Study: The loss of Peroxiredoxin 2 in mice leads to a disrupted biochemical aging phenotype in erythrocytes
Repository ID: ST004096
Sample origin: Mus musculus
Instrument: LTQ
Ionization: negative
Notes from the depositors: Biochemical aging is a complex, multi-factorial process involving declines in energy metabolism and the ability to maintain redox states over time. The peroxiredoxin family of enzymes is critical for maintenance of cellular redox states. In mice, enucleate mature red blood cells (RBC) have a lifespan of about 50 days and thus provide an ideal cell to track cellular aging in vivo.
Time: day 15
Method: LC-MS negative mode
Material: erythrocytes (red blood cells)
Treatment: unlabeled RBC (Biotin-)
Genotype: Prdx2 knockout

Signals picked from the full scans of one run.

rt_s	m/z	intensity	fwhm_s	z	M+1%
263	309.1	3.0e3	6	-	-
263	640.9	2.8e3	3	1	36
263	548.2	1.9e3	4	-	-
263	463.9	1.5e3	5	-	-
263	302.1	1.5e3	6	-	-
263	851.6	1.5e3	2	-	-
263	461.9	1.9e3	5	-	-
263	368.8	1.9e3	3	-	-
263	474.3	1.9e3	5	-	-
263	415.1	1.4e3	5	-	-
263	432.4	1.4e3	9	-	-
263	468.1	1.4e3	7	-	-
263	451.3	1.3e3	2	-	-
264	259.1	3.2e3	7	-	-
264	475.5	1.5e3	5	-	-
264	431.2	1.5e3	6	-	-
264	384.5	1.5e3	2	-	-
264	492.8	1.4e3	4	-	-
264	409.9	1.4e3	8	-	-
264	485.0	1.4e3	3	-	-
264	323.1	1.3e3	3	-	-
264	558.9	1.3e3	6	-	-
264	290.1	1.3e3	3	-	-
264	401.9	1.3e3	5	-	-
264	374.9	4.9e3	2	1	31
264	456.7	3.0e3	4	-	-
264	396.5	2.6e3	5	-	-
264	443.3	2.2e3	3	-	-
264	370.9	2.0e3	2	-	-
264	378.6	1.9e3	5	-	-
264	486.1	1.8e3	4	1	46
264	560.7	1.8e3	2	-	-
264	376.3	1.7e3	6	-	-
264	482.6	1.7e3	7	-	-
264	369.4	1.7e3	6	-	-
264	704.3	1.6e3	3	-	-
264	447.8	1.5e3	7	-	-
264	466.5	1.5e3	6	-	-
264	344.1	1.4e3	13	-	-
264	555.2	1.3e3	3	-	-
264	602.9	1.3e3	4	-	-
264	337.2	1.3e3	4	-	-
264	144.4	5.7e3	6	-	-
264	372.1	2.5e3	4	-	-
264	404.4	1.7e3	9	-	-
264	390.6	1.5e3	3	-	-
264	519.0	1.4e3	2	-	-
265	400.2	2.1e3	9	-	-
265	386.2	1.9e3	5	-	-
265	266.3	1.7e3	10	-	-
265	387.7	1.5e3	5	-	-
265	357.8	1.5e3	9	-	-
265	503.9	1.4e3	4	-	-
265	478.1	1.8e3	3	-	-
265	454.3	1.7e3	10	-	-
265	424.6	1.6e3	5	-	-
265	493.9	1.4e3	6	-	-
265	414.6	1.4e3	3	-	-
265	529.4	1.4e3	2	-	-
265	536.3	1.3e3	8	-	-
266	228.3	7.0e3	3	-	-
266	417.3	2.6e3	5	-	-
266	479.4	2.1e3	3	-	-
266	343.3	2.0e3	3	-	-
266	453.5	1.6e3	4	-	-
266	412.7	1.6e3	3	-	-
266	438.1	1.5e3	6	-	-
266	388.7	1.4e3	6	-	-
266	206.2	5.7e3	2	-	-
266	399.2	2.4e3	7	-	-
266	385.6	2.0e3	5	-	-
266	302.1	1.8e3	9	-	-
266	238.1	1.4e3	10	-	-
266	775.1	1.3e3	3	-	-
267	257.2	8.4e3	3	1	29
267	315.2	2.5e3	8	-	-
267	546.4	1.8e3	3	-	-
267	366.6	1.8e3	7	-	-
267	335.5	1.3e3	5	-	-
267	354.7	1.3e3	8	-	-
267	361.9	1.2e4	2	1	25
267	262.3	4.9e3	2	-	-
267	515.6	4.2e3	3	1	35
267	331.9	3.6e3	2	-	-
267	361.2	3.0e3	5	-	-
267	472.3	2.5e3	3	-	-
267	263.3	2.2e3	3	-	-
267	332.9	2.0e3	2	-	-
267	621.4	2.0e3	3	-	-
267	411.4	1.3e3	4	-	-
268	239.1	1.1e4	2	1	20
268	331.6	5.0e3	4	-	-
268	431.9	4.8e3	2	1	41
268	537.7	3.0e3	3	-	-
268	322.0	1.5e3	5	-	-
269	264.4	2.9e3	4	-	-
269	325.1	1.9e3	15	-	-
269	643.6	1.7e3	2	-	-
269	517.7	1.7e3	7	-	-
269	288.2	1.6e3	6	-	-
